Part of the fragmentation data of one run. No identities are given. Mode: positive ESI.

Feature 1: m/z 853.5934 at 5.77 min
853.5867 100
117.0971 3

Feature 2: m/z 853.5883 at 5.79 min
853.5859 100

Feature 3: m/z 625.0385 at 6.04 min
622.0298 100
623.0331 18
540.0071 10
477.9904 4
558.0172 4
475.9951 2

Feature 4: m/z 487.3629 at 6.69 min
487.3629 100
485.1156 21

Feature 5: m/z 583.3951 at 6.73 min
583.3943 100
558.0095 9
368.3636 6
311.2935 3
117.0923 3
369.3599 3

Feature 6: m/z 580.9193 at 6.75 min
368.3543 100
117.0928 30

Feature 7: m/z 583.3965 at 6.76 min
583.3938 100
558.0201 12
368.3534 10
369.3612 5
311.3007 4
117.0972 4

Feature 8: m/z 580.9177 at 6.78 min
368.3525 100
117.0963 50
369.3593 45
175.1387 35
311.3000 29
371.2407 26

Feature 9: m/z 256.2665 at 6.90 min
256.2670 100
102.0963 11
88.0819 11
115.9674 5
116.1132 5
74.0669 4
130.1298 3
186.1916 3
210.8903 2

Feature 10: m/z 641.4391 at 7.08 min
641.4369 100
117.0948 3
255.1585 2

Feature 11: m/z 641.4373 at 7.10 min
641.4370 100
117.0966 3
175.1358 3

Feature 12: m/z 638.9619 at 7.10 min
117.0967 100
175.1383 76

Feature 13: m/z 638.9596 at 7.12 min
117.0952 100
175.1370 81
233.1780 65
637.4096 45
291.2197 34
186.1247 32

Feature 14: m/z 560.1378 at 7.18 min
560.1327 100
357.0700 18
301.0586 16
224.0652 11
225.0621 10
223.0675 9
287.0063 9
374.0996 8
302.0618 6
358.0693 6
227.0442 6
288.0068 5
356.0681 5
226.0491 4

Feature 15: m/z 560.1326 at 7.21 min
560.1309 100
359.0643 19
301.0667 17
225.0632 16
357.0680 16
287.0090 14
224.0663 14
358.0656 10
356.0739 10
286.0156 9
299.0841 8
227.0406 8
226.0600 7
223.0688 7

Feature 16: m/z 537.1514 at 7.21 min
355.0730 100
282.2825 97
285.0128 88
299.0645 72
223.0684 72
225.0463 42
356.0729 36
299.3086 28
357.0711 26
283.2840 24
300.0635 23
371.1031 22
286.0120 20
73.0533 19
224.0686 15
91.0619 13
267.0038 11
281.0548 11
167.0584 11
281.2994 10
301.0624 10
226.0472 9

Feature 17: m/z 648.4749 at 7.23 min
117.0950 100
347.1814 79
175.1365 73
291.1133 41
441.2929 39
442.2979 39
189.1686 30

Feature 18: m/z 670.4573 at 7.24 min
670.4581 100
117.0953 5
175.1363 4
667.7977 3
668.1188 3
667.4560 2

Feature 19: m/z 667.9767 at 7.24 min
117.0951 100
175.1371 86
186.1313 43
313.2001 24

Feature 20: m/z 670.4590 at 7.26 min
670.4581 100
175.1362 4
117.0960 3
667.4689 3
668.1234 3
233.1774 2
667.7969 2
389.2552 1
447.2924 1
118.1003 1

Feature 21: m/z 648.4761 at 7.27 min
117.0960 100
175.1380 43
441.2971 31
347.1792 20
115.0795 17
348.1805 15
108.0913 14
233.1783 12
442.3020 11
147.1202 11
291.1154 9
99.0868 9

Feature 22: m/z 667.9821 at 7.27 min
175.1377 100
233.1784 56
117.0933 52
371.2463 24
215.1498 18
255.1587 17
389.2542 16
186.1237 14

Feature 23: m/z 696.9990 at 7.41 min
117.0939 100
175.1381 97
233.1774 69
291.2179 44

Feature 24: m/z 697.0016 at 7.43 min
175.1355 100
117.0956 90
233.1771 70
255.1569 21
313.1953 21
186.1296 20
389.2545 18
447.2932 17
621.4259 17
176.1371 16
87.0520 15
563.3827 15

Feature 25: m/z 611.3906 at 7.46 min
611.3887 100
609.3395 8
355.0752 6
588.8834 6
87.0495 5
203.1315 5
588.3822 4

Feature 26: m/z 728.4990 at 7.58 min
728.5012 100
117.0956 6
175.1368 3
233.1757 2
186.1284 2
685.4434 2
81.0372 1
313.1965 1
255.1563 1
176.1409 1
115.0785 1

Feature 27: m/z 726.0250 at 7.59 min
117.0949 100
175.1400 90
233.1759 60
685.4380 41
186.1303 38
234.1805 19
291.2214 19
686.4398 17
215.1472 16
313.1985 15
447.2861 14
99.0852 14
640.9026 14

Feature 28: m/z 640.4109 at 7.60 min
640.4092 100
87.0504 12
617.4153 5
617.9125 4

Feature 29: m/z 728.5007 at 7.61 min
728.5001 100
117.0957 6
175.1381 4
233.1778 2
81.0347 1
99.0868 1
186.1265 1
685.4460 1
157.1077 1
244.1725 1
215.1460 1
313.2007 1
331.2169 1
255.1613 1
389.2456 1
429.2855 1
291.2198 1
447.3033 1
371.2383 1

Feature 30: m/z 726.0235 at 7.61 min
117.0959 100
175.1373 66
233.1776 31
685.4365 26
389.2524 21
255.1603 19
81.0364 18
291.2215 15
115.0810 10
679.4691 10
447.2945 9
429.2859 8
488.3303 8

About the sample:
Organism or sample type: Staphylococcus aureus
Acquired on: maXis
Preparation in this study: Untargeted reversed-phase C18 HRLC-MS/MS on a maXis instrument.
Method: RP-C18 untargeted HRLC-MS/MS, maXis
Medium: CA-MHB
Project: UCSD U01 iARM Set01 COM01 CA-MHB Metabolomics Untargeted RP-C18
